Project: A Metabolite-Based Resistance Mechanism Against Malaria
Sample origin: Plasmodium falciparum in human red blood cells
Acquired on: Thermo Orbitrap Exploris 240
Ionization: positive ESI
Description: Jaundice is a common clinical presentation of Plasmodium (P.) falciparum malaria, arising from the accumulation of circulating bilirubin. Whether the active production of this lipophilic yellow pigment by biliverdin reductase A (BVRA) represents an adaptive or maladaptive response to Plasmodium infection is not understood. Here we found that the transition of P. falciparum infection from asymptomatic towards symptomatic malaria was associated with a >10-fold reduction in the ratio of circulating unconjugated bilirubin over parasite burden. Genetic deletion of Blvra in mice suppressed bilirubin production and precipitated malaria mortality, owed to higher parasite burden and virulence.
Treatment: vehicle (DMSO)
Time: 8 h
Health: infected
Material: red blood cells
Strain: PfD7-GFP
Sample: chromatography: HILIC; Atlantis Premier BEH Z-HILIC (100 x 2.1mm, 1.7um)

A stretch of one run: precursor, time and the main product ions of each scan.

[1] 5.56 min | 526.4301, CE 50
[
89.0601 0.65
102.0915 1.00
160.1992 0.56
202.1104 0.75
308.2849 0.57
333.3450 0.62
365.0430 0.60
]

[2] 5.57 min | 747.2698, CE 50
[
468.1037 0.06
483.1263 0.09
497.1407 0.35
498.1496 0.61
557.1638 0.77
616.1762 1.00
]

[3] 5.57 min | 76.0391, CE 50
[
53.6055 0.41
76.0394 1.00
]

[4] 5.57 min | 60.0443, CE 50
[
42.0338 0.02
43.0178 0.36
60.0443 1.00
]

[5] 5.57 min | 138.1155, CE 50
[
46.0498 0.07
47.0532 0.15
73.0833 0.17
74.0866 0.12
91.1069 1.00
91.1136 0.19
92.1101 0.44
121.0981 0.06
126.9074 0.06
138.1170 0.08
]

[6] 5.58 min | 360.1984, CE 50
[
74.9217 0.36
81.0034 0.36
84.0446 0.63
91.0543 1.00
101.0705 0.36
129.0660 0.34
145.9479 0.36
]

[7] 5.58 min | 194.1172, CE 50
[
52.2033 0.28
58.0648 0.27
94.5544 0.27
135.0440 1.00
194.1183 0.54
]

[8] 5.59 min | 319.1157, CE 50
[
67.5529 0.51
94.7050 0.49
128.9180 0.54
130.6353 0.60
207.0397 1.00
243.3325 0.56
]

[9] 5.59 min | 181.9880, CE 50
[
57.9863 0.62
92.0136 0.60
96.9720 1.00
]

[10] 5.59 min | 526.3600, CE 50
[
76.0367 0.46
89.0594 0.63
93.1079 0.46
102.0915 1.00
113.8810 0.50
342.1275 0.53
]

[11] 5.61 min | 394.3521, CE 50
[
65.5570 0.81
67.6445 0.80
74.2824 0.76
95.5352 1.00
142.0459 0.89
176.9922 0.95
]

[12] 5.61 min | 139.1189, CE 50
[
47.0532 0.09
74.0866 0.16
92.1101 1.00
]

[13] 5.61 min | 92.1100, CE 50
[
42.0330 0.04
43.0395 0.03
44.0487 0.19
47.0531 0.56
61.0642 0.04
62.0720 0.06
74.0865 0.47
92.1101 1.00
]

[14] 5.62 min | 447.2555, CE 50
[
71.9895 0.55
86.0965 0.65
173.8029 0.68
174.8752 0.62
226.1116 1.00
]

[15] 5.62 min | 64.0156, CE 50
[
42.4023 0.97
48.7786 1.00
52.0442 0.89
54.2496 1.00
]

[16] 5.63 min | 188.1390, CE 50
[
54.2245 0.76
86.4630 0.76
99.3767 0.80
123.1505 0.73
146.0601 1.00
]

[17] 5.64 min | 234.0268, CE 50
[
55.3601 0.91
131.0001 1.00
]

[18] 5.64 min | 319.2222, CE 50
[
55.7914 0.85
58.0060 0.94
58.3773 0.74
68.7676 1.00
68.8005 0.88
80.3899 0.84
94.8265 0.86
127.9157 0.83
288.0889 0.77
]

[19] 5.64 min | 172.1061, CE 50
[
67.0543 0.94
89.8611 0.32
109.1014 0.48
126.1009 1.00
]

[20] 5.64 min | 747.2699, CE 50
[
205.1937 0.04
482.1170 0.06
483.1289 0.11
497.1418 0.35
498.1500 0.61
557.1615 0.88
616.1754 1.00
636.0097 0.04
]

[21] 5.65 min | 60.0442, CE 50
[
42.0339 0.02
43.0178 0.38
60.0443 1.00
]

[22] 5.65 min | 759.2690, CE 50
[
133.0194 0.06
160.8843 0.07
483.1302 0.13
497.1443 0.30
498.1498 0.53
548.7450 0.06
557.1631 0.69
616.1749 1.00
]

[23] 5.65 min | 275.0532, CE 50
[
59.0044 0.98
59.4911 0.98
96.6209 1.00
120.2565 0.90
]

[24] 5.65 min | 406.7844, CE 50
[
86.0264 0.46
102.0910 1.00
120.0310 0.57
162.8284 0.44
]

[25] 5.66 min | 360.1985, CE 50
[
58.0650 0.35
84.0443 0.74
91.0543 1.00
146.0915 0.29
239.7703 0.32
]

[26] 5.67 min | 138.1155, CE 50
[
47.0530 0.13
73.0834 0.14
74.0868 0.13
91.1067 1.00
91.1133 0.18
92.1102 0.46
]

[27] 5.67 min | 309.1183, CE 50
[
59.0493 0.29
81.0450 0.26
122.0711 1.00
166.0844 0.56
]

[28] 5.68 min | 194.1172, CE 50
[
78.1256 0.17
80.5843 0.20
107.0494 0.35
135.0438 1.00
194.1177 0.73
]

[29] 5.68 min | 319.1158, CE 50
[
76.5272 0.85
100.6023 1.00
185.9537 0.85
]

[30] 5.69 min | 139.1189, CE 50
[
47.0531 0.08
74.0866 0.16
92.1101 1.00
139.1221 0.05
]
